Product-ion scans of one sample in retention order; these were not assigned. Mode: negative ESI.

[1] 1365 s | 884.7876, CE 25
# MAJOR, over 50%
112.9849,213.9682
# MODERATE, 15 to 50%
144.1121,408.8754,476.8678,738.6450

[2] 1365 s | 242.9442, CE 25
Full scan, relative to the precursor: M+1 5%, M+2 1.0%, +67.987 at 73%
# MAJOR, over 50%
174.9559
# MODERATE, 15 to 50%
146.9607

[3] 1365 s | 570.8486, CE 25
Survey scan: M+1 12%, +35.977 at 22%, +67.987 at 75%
# MAJOR, over 50%
304.9149
# MODERATE, 15 to 50%
174.9567,434.8736
# MINOR, up to 15%
112.9851,162.9643

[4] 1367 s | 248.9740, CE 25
# MAJOR, over 50%
112.9849,180.9106,248.9740
# MINOR, up to 15%
198.9215

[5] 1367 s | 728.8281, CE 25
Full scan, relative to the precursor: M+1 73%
# MAJOR, over 50%
112.9852,174.9563,304.9161
# MODERATE, 15 to 50%
78.0832,140.1160,388.8932,436.9312,524.7903

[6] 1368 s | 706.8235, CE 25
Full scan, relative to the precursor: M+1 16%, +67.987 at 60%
# MAJOR, over 50%
304.9151,434.8732
# MODERATE, 15 to 50%
112.9849,174.9560
# MINOR, up to 15%
102.9561,203.1290,301.9420,440.8272,508.7798,674.6470

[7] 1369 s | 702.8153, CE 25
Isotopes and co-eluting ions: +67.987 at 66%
# MAJOR, over 50%
112.9855,174.9556,213.8409,278.9165,294.8877,304.9166,430.8721
# MODERATE, 15 to 50%
121.9710,192.1279,495.8314

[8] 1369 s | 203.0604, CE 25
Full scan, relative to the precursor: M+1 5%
# MAJOR, over 50%
161.0129
# MODERATE, 15 to 50%
203.0604
# MINOR, up to 15%
114.9384,118.9658,156.9995,158.9973

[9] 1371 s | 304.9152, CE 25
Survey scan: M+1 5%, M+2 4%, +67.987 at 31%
# MAJOR, over 50%
174.9559
# MODERATE, 15 to 50%
146.9608
# MINOR, up to 15%
304.9154

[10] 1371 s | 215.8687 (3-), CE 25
# MAJOR, over 50%
125.8726,157.8628
# MINOR, up to 15%
79.6327,79.6805,85.0644,105.3396,170.8707,220.1270,343.4152

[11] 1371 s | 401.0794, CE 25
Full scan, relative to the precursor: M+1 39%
# MAJOR, over 50%
112.9847,248.9044,264.8732,264.9363,313.1001,331.1104,357.0901
# MODERATE, 15 to 50%
174.9561,228.0305,301.9030

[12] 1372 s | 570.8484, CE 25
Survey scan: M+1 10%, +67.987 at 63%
# MAJOR, over 50%
304.9149
# MODERATE, 15 to 50%
174.9562,434.8734
# MINOR, up to 15%
112.9849,215.9703

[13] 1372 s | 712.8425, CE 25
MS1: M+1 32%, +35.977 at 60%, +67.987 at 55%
# MAJOR, over 50%
304.9152
# MODERATE, 15 to 50%
112.9853,174.9568,214.8567
# MINOR, up to 15%
104.9529,320.1694,372.9074,440.8331,502.1846,508.8156

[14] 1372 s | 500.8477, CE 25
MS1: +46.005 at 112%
# MAJOR, over 50%
174.9559,278.9146,296.8869,304.9162
# MODERATE, 15 to 50%
137.8731,206.8194,280.9222

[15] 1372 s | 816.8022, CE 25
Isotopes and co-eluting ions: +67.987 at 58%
# MAJOR, over 50%
214.8516,408.8752,476.8647
# MODERATE, 15 to 50%
112.9850,239.7762,310.8812,315.7050,389.4621,437.7739,544.8521

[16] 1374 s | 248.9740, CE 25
# MAJOR, over 50%
112.9849,180.9102,248.9741
# MINOR, up to 15%
180.9731,198.9221

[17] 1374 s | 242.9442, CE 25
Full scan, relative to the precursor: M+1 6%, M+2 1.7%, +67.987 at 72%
# MAJOR, over 50%
174.9559
# MODERATE, 15 to 50%
146.9608

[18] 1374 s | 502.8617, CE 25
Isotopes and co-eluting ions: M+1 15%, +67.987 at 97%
# MAJOR, over 50%
304.9152
# MODERATE, 15 to 50%
174.9559
# MINOR, up to 15%
217.2610,304.9543,323.0221,434.8739

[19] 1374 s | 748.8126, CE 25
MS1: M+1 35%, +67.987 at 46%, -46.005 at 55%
# MAJOR, over 50%
408.8740,476.8638
# MODERATE, 15 to 50%
112.9853,215.1273,215.1461,278.9138,301.9459,304.9166,398.7704,726.5616

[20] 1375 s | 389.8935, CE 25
# MAJOR, over 50%
191.9462
# MODERATE, 15 to 50%
174.9563,281.8360,321.9054

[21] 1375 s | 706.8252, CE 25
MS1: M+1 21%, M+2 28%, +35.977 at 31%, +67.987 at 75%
# MAJOR, over 50%
304.9152,434.8741
# MODERATE, 15 to 50%
112.9848,174.9556
# MINOR, up to 15%
162.0041,303.1920,658.5714

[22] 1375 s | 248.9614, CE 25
# MAJOR, over 50%
112.9850,180.9101
# MINOR, up to 15%
152.9173,198.9212

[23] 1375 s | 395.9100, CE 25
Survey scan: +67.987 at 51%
# MAJOR, over 50%
191.9469
# MODERATE, 15 to 50%
301.9475,327.8639
# MINOR, up to 15%
136.1167,174.9562,259.9351

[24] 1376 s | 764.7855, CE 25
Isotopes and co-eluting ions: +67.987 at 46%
# MAJOR, over 50%
112.9848,304.9143
# MODERATE, 15 to 50%
174.9558,270.1705,301.9531,334.3663,408.8716,748.7697

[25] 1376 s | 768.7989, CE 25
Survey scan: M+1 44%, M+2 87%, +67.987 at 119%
# MAJOR, over 50%
112.9851,304.9133,434.8741
# MODERATE, 15 to 50%
174.9553,217.9408,564.8337

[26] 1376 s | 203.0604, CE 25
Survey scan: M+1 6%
# MAJOR, over 50%
161.0129
# MODERATE, 15 to 50%
203.0603
# MINOR, up to 15%
114.9382,118.9655,156.9988,158.9971

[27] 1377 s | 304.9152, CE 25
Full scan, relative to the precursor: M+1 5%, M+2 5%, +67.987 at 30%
# MAJOR, over 50%
174.9559
# MODERATE, 15 to 50%
146.9608
# MINOR, up to 15%
304.9149

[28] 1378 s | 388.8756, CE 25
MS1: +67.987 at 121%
# MAJOR, over 50%
174.9559
# MINOR, up to 15%
89.9493,109.1227,216.0229,236.9690,252.9114,276.8988

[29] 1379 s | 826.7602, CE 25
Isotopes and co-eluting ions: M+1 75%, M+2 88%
# MAJOR, over 50%
102.9558,112.9848,287.8092
# MODERATE, 15 to 50%
169.0957,246.0444

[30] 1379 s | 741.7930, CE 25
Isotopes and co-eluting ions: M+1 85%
# MAJOR, over 50%
112.9850,174.9552,217.9546,657.4749
# MODERATE, 15 to 50%
205.2580,229.9315,255.2320,462.2424

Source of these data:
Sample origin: Homo sapiens
Mass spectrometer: ABI Sciex 6600 TripleTOF
Preparation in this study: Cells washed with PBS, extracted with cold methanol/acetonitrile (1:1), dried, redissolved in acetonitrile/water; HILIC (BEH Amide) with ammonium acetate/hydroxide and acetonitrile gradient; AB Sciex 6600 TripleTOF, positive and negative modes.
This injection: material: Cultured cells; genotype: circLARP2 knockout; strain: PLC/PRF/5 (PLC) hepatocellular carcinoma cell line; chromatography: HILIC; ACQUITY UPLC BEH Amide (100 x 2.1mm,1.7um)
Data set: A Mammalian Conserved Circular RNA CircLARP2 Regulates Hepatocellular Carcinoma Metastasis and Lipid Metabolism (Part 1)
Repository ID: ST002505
